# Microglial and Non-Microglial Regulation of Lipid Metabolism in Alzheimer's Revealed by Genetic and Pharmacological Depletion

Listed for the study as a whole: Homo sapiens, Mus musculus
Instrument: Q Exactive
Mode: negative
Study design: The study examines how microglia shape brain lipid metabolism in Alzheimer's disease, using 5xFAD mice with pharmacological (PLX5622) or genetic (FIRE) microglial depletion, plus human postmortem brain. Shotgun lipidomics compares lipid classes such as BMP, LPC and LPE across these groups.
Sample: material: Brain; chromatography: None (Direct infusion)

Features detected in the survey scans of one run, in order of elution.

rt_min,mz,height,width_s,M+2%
2.98,892.577,3.0e4,2,-
2.98,786.849,3.0e4,3,-
2.98,812.538,2.9e4,2,-
2.98,821.543,2.8e4,3,-
2.98,868.947,2.8e4,4,-
2.98,852.840,2.8e4,3,-
2.98,581.432,2.8e4,2,-
2.98,920.609,2.7e4,3,-
2.98,823.524,2.7e4,3,-
2.98,863.562,2.7e4,3,-
2.98,858.620,2.6e4,3,-
2.98,992.920,2.6e4,3,-
2.98,782.564,2.6e4,3,-
2.98,780.471,2.5e4,3,-
2.98,832.641,2.4e4,2,-
2.98,970.917,2.4e4,3,-
2.98,926.929,2.4e4,3,-
2.98,832.502,2.4e4,3,-
2.98,804.469,2.3e4,3,-
2.98,823.562,2.3e4,3,-
2.98,577.260,2.3e4,3,-
2.98,820.464,2.3e4,3,-
2.98,842.623,2.2e4,3,-
2.98,902.599,2.2e4,3,-
2.98,820.851,2.2e4,3,-
2.98,793.533,2.2e4,3,-
2.98,872.517,2.2e4,3,-
2.98,737.487,2.1e4,3,-
2.98,804.935,2.1e4,3,-
2.98,943.505,2.1e4,3,-
2.98,849.656,2.0e4,3,-
2.98,865.499,2.0e4,3,-
2.98,603.474,2.0e4,3,-
2.98,976.927,2.0e4,3,-
2.98,894.574,1.9e4,3,-
2.98,621.287,1.7e4,3,-
2.98,904.927,1.7e4,3,-
2.98,825.521,1.7e4,3,-
2.98,572.479,1.7e4,4,-
2.98,922.605,1.7e4,3,-
2.98,846.500,1.7e4,3,-
2.98,876.932,1.6e4,3,-
2.98,876.667,1.6e4,3,-
2.98,876.583,1.4e4,2,-
2.98,655.505,1.4e4,4,-
2.98,760.415,1.3e4,3,-
2.98,769.394,1.3e4,3,-
2.98,872.633,1.3e4,3,-
2.98,685.588,1.2e4,4,-
2.98,888.933,1.2e4,5,-
2.98,619.286,1.2e4,3,-
2.98,877.529,1.2e4,3,-
2.98,680.573,1.2e4,4,-
2.98,902.518,1.2e4,3,-
2.98,626.526,1.1e4,4,-
2.98,910.936,1.0e4,3,-
2.98,654.557,9.5e3,4,-
2.98,627.529,9.3e3,4,-
2.98,830.625,9.2e3,5,-
2.98,656.573,8.8e3,4,-
3.00,519.233,3.0e3,5,-
3.00,576.284,2.5e3,4,-
3.00,523.317,2.1e3,8,-
3.01,722.450,9.6e4,3,31
3.01,826.512,6.3e4,2,27
3.01,796.558,6.1e4,2,-
3.01,802.512,6.1e4,3,29
3.01,862.632,2.3e4,3,-
3.01,798.555,2.1e4,2,-
3.01,776.556,1.5e4,2,-
3.01,752.497,1.2e4,3,-
3.01,782.486,1.1e4,4,-
3.01,762.518,1.0e4,2,-
3.01,764.534,1.0e4,2,-
3.01,795.568,7.7e3,2,-
3.01,799.484,7.2e3,2,-
3.01,737.506,6.7e3,4,-
3.01,785.505,6.7e3,2,-
3.01,665.313,5.8e3,7,-
3.01,812.514,4.9e3,3,-
3.01,544.369,4.5e3,4,-
3.01,866.501,4.2e3,2,-
3.01,533.213,3.7e3,3,-
3.01,623.283,3.6e3,2,-
3.01,509.176,3.1e3,2,-
3.02,551.260,4.5e3,5,-
3.02,511.229,4.3e3,4,-
3.02,505.218,3.9e3,7,-
3.02,583.287,3.4e3,6,-
3.02,684.604,2.8e3,4,-
3.04,559.406,3.3e3,5,-
3.04,507.161,2.6e3,8,-
3.04,670.588,2.1e3,4,-
3.05,597.426,1.7e4,2,-
3.05,782.486,1.2e4,2,-
3.05,968.940,1.1e4,2,-
3.05,934.938,8.8e3,3,-
3.05,513.340,3.0e3,5,-
3.05,539.311,2.7e3,3,-
3.05,551.314,2.6e3,3,-
3.05,583.428,2.5e3,3,-
3.05,588.473,2.5e3,6,-
3.06,535.192,2.3e3,9,-
3.06,643.551,1.8e3,4,-
3.09,541.239,1.8e3,5,-
3.11,820.559,1.3e5,3,-
3.11,726.541,1.1e5,2,-
3.11,700.525,9.8e4,2,-
3.11,728.557,9.5e4,3,-
3.11,906.630,9.4e4,2,-
3.11,786.525,9.0e4,2,64
3.11,847.641,8.9e4,3,-
3.11,878.599,8.8e4,2,-
3.11,868.559,8.7e4,3,27
3.11,744.432,8.5e4,3,30
3.11,838.555,8.0e4,3,13
3.11,659.536,8.0e4,5,27
3.11,806.542,7.8e4,2,17
3.11,883.530,7.8e4,3,-
3.11,848.494,7.5e4,3,17
3.11,826.487,7.5e4,3,59
3.11,744.552,7.5e4,2,-
3.11,857.514,6.9e4,3,-
3.11,778.556,6.9e4,3,24
3.11,892.483,6.9e4,2,28
3.11,716.520,6.9e4,2,16
3.11,810.521,6.8e4,3,13
3.11,742.536,6.8e4,2,-
3.11,920.922,6.7e4,4,-
3.11,806.588,6.6e4,2,24
3.11,952.832,6.6e4,3,-
3.11,766.514,6.4e4,2,-
3.11,904.614,6.0e4,3,-
3.11,766.393,5.8e4,3,63
3.11,818.625,5.7e4,3,26
3.11,762.562,5.5e4,3,37
3.11,886.841,5.5e4,3,-
3.11,681.471,5.3e4,2,-
3.11,986.913,5.3e4,5,-
3.11,824.495,5.1e4,3,-
3.11,603.510,5.1e4,6,-
3.11,954.924,5.0e4,5,-
3.11,628.541,5.0e4,6,-
3.11,736.390,4.9e4,2,26
3.11,524.275,4.8e4,3,-
3.11,832.604,4.5e4,3,-
3.11,738.504,4.4e4,3,35
3.11,777.562,4.1e4,3,-
3.11,631.504,4.0e4,5,38
3.11,920.843,3.9e4,3,-
3.11,657.520,3.7e4,3,-
3.11,760.511,3.7e4,3,-
3.11,754.572,3.7e4,3,-
3.11,816.572,3.7e4,3,-
3.11,820.930,3.7e4,4,-
3.11,763.549,3.6e4,3,-
3.11,863.635,3.6e4,3,-
3.11,736.502,3.5e4,2,-
3.11,880.532,3.5e4,2,84
3.11,544.315,3.5e4,3,-
3.11,968.940,3.4e4,4,-
3.11,782.486,3.4e4,3,-
3.11,784.501,3.3e4,3,-
3.11,754.938,3.3e4,4,-
3.11,527.444,3.3e4,4,-
3.11,798.481,3.2e4,3,35
3.11,808.500,3.2e4,3,-
3.11,823.524,3.1e4,3,-
3.11,793.596,3.1e4,3,-
3.11,892.577,3.1e4,3,59
3.11,629.489,3.0e4,5,34
3.11,812.535,3.0e4,3,-
3.11,654.945,2.9e4,4,-
3.11,866.543,2.9e4,3,-
3.11,886.603,2.9e4,3,-
3.11,756.588,2.8e4,3,-
3.11,752.497,2.8e4,3,-
3.11,683.591,2.7e4,8,-
3.11,780.528,2.7e4,3,71
3.11,821.542,2.7e4,3,-
3.11,764.534,2.7e4,4,-
3.11,876.525,2.6e4,3,48
3.11,530.299,2.6e4,3,-
3.11,816.608,2.6e4,3,-
3.11,758.485,2.6e4,3,-
3.11,926.929,2.3e4,3,-
3.11,720.937,2.3e4,4,-
3.11,820.463,2.3e4,3,-
3.11,786.848,2.2e4,3,-
3.11,858.619,2.2e4,3,-
3.11,679.504,2.2e4,3,-
3.11,902.598,2.2e4,2,-
3.11,849.656,2.1e4,3,-
3.11,509.374,2.1e4,6,-
3.11,832.640,2.1e4,3,-
3.11,800.496,2.0e4,3,-
3.11,943.504,2.0e4,4,-
3.11,500.960,2.0e4,5,-
3.11,814.550,2.0e4,3,-
3.11,992.920,2.0e4,3,-
3.11,916.506,2.0e4,3,-
3.11,806.566,1.9e4,2,70
3.11,842.623,1.9e4,3,-
3.11,852.839,1.9e4,3,-
3.11,627.377,1.9e4,3,-
3.11,920.610,1.9e4,3,76
3.11,863.562,1.8e4,3,-
3.11,876.620,1.8e4,3,-
3.11,886.919,1.8e4,3,-
3.11,918.593,1.7e4,3,-
3.11,804.469,1.7e4,3,-
3.11,823.560,1.7e4,3,-
3.11,737.486,1.7e4,3,-
3.11,865.498,1.7e4,3,-
3.11,909.545,1.7e4,3,-
3.11,876.665,1.7e4,5,-
3.11,832.499,1.6e4,3,-
3.11,830.543,1.6e4,4,-
3.11,684.583,1.6e4,4,-
3.11,872.517,1.6e4,3,-
3.11,860.938,1.5e4,3,-
3.11,846.499,1.5e4,4,-
3.11,704.942,1.5e4,6,-
3.11,724.430,1.5e4,4,-
3.11,603.473,1.5e4,5,-
3.11,820.850,1.5e4,3,-
3.11,737.533,1.5e4,3,-
3.11,821.626,1.5e4,3,-
3.11,910.460,1.4e4,3,99
3.11,976.926,1.4e4,3,-
3.11,960.931,1.4e4,4,-
3.11,825.521,1.3e4,3,-
3.11,874.486,1.3e4,3,-
3.11,942.923,1.3e4,3,-
3.11,535.230,1.3e4,4,-
3.11,734.531,1.2e4,3,-
3.11,878.494,1.2e4,4,-
3.11,872.590,1.2e4,4,-
3.11,836.470,1.2e4,4,-
3.11,850.606,1.2e4,3,-
3.11,721.501,1.2e4,4,-
3.11,709.454,1.2e4,3,-
3.11,904.513,1.2e4,4,-
3.11,688.947,1.2e4,4,-
3.11,826.937,1.2e4,3,-
3.11,886.442,1.1e4,3,-
3.11,685.588,1.1e4,3,-
3.11,850.520,1.1e4,6,-
3.11,884.445,1.1e4,3,-
3.11,769.500,1.1e4,3,-
3.11,946.578,1.1e4,6,-
3.11,872.634,1.1e4,7,-
3.11,902.517,1.1e4,4,-
3.11,892.613,1.1e4,3,-
3.11,881.515,1.1e4,3,-
3.11,590.498,1.0e4,4,-
3.11,892.926,1.0e4,6,-
3.11,842.586,1.0e4,6,-
3.11,858.655,1.0e4,5,-
3.11,626.525,9.3e3,3,-
3.11,830.625,8.8e3,5,-
3.11,632.445,8.7e3,6,-
3.11,952.928,8.4e3,4,-
3.11,655.505,8.4e3,6,-
3.11,680.572,8.1e3,6,-
3.11,920.589,7.9e3,3,-
3.11,874.650,7.1e3,5,-
3.12,523.229,7.4e3,6,-
3.13,581.431,3.0e4,5,-
3.13,554.951,2.2e4,5,-
3.13,788.940,1.2e4,5,-
3.13,588.953,1.1e4,6,-
3.13,941.801,1.1e4,8,-
3.13,656.573,8.5e3,5,-
3.13,627.529,7.8e3,6,-
3.13,631.541,6.0e3,4,-
3.13,511.192,3.8e3,2,-
3.14,507.234,6.2e3,8,-
3.14,521.177,4.0e3,9,-
3.15,854.931,4.9e4,4,-
3.15,934.938,3.7e4,5,-
3.15,868.947,3.3e4,4,-
3.15,613.421,2.6e4,3,-
3.15,970.917,2.3e4,5,-
3.15,870.926,2.2e4,4,-
3.15,904.927,2.1e4,4,-
3.15,804.935,1.8e4,5,-
3.15,770.933,1.7e4,6,-
3.15,984.935,1.5e4,3,-
3.15,888.933,1.2e4,6,-
3.15,521.249,4.0e3,5,-
3.15,551.314,3.6e3,5,-
3.17,816.528,1.3e5,2,-
3.17,844.559,1.2e5,2,-
3.17,762.504,1.2e5,2,-
3.17,750.541,1.2e5,2,-
3.17,726.541,7.4e4,2,-
3.17,728.557,6.5e4,2,-
3.17,797.562,6.1e4,2,-
3.17,846.637,6.1e4,2,-
3.17,865.650,5.8e4,2,-
3.17,786.524,5.7e4,2,60
3.17,700.526,5.6e4,2,-
3.17,878.599,5.4e4,2,-
3.17,868.559,5.2e4,2,-
3.17,883.530,5.1e4,2,-
3.17,744.432,5.0e4,2,-
3.17,906.630,4.9e4,2,-
3.17,841.531,4.8e4,2,-
3.17,838.556,4.8e4,2,-
3.17,857.514,4.4e4,2,11
3.17,810.522,4.3e4,2,-
3.17,716.520,4.2e4,2,-
3.17,806.543,4.2e4,2,-
3.17,762.562,4.0e4,2,-
3.17,803.515,3.8e4,2,-
3.17,766.514,3.7e4,2,-
3.17,824.495,3.4e4,2,-
3.17,862.604,3.0e4,2,-
3.17,736.390,3.0e4,2,-
3.17,681.471,3.0e4,2,-
3.17,738.505,2.9e4,2,-
3.17,816.572,2.4e4,2,-
3.17,745.555,2.4e4,2,-
3.17,827.491,2.4e4,2,-
3.17,804.507,2.3e4,2,-
3.17,754.572,2.3e4,2,-
3.17,780.528,2.3e4,3,-
3.17,524.275,2.3e4,2,-
3.17,819.628,2.3e4,2,-
3.17,782.487,2.1e4,3,-
3.17,819.529,2.0e4,3,-
3.17,799.560,2.0e4,2,-
3.17,763.549,2.0e4,2,-
3.17,798.481,2.0e4,3,-
3.17,743.540,1.8e4,3,-
3.17,544.315,1.7e4,3,-
3.17,863.561,1.7e4,3,-
3.17,530.299,1.5e4,3,-
3.17,793.530,1.3e4,3,-
3.17,846.499,1.3e4,3,-
3.17,876.619,1.1e4,3,-
3.17,760.414,8.8e3,2,-
3.17,579.256,8.0e3,8,-
3.17,839.636,7.9e3,2,-
3.17,809.588,7.5e3,4,-
3.17,824.352,6.5e3,4,-
3.17,876.483,6.5e3,3,-
3.17,923.609,6.4e3,4,-
3.17,848.516,6.3e3,4,-
3.17,753.499,5.0e3,3,-
3.18,509.176,1.8e3,5,-
3.19,597.426,6.0e4,2,-
3.19,599.423,1.6e4,4,-
3.19,616.504,5.6e3,3,-
3.19,762.518,5.5e3,11,-
3.19,530.372,3.7e3,13,-
3.19,573.482,3.4e3,12,-
3.19,513.340,3.4e3,10,-
3.19,539.312,2.9e3,4,-
3.20,542.372,9.2e3,9,-
3.20,639.296,2.2e3,6,-
3.20,541.239,2.2e3,6,-
3.20,889.669,1.9e3,4,-
3.21,904.595,1.9e3,4,-
3.24,718.532,3.1e3,4,-
3.26,906.594,1.7e3,5,-
3.28,577.239,1.4e3,7,-
3.29,500.960,3.5e3,5,-
3.29,822.537,2.8e3,4,-
3.29,836.469,2.7e3,6,-
3.29,582.294,2.6e3,17,-
3.29,681.441,2.1e3,6,-
3.30,748.523,1.6e4,3,-
3.30,808.500,1.3e4,2,-
3.30,764.534,1.0e4,2,-
3.30,905.618,7.9e3,3,-
3.30,863.608,7.1e3,2,-
3.30,781.532,6.5e3,2,-
3.30,505.218,4.9e3,5,-
3.30,840.562,4.0e3,2,-
3.30,579.445,3.9e3,3,-
3.30,522.963,3.8e3,24,-
3.30,769.499,3.7e3,7,-
3.30,759.489,3.6e3,5,-
3.30,525.208,3.3e3,7,-
3.30,549.244,3.2e3,7,-
3.30,855.521,2.9e3,3,-
3.30,588.473,2.9e3,8,-
3.30,574.475,2.7e3,4,-
3.30,847.502,2.3e3,6,-
3.30,660.550,2.2e3,4,-
3.31,549.208,2.8e3,9,-
3.31,592.370,1.5e3,4,-
3.35,597.426,4.5e4,2,-
3.35,748.523,2.3e4,2,-
3.35,776.548,9.6e3,3,-
3.35,868.946,9.6e3,3,-
3.35,614.488,5.3e3,4,-
3.35,625.318,5.0e3,6,-
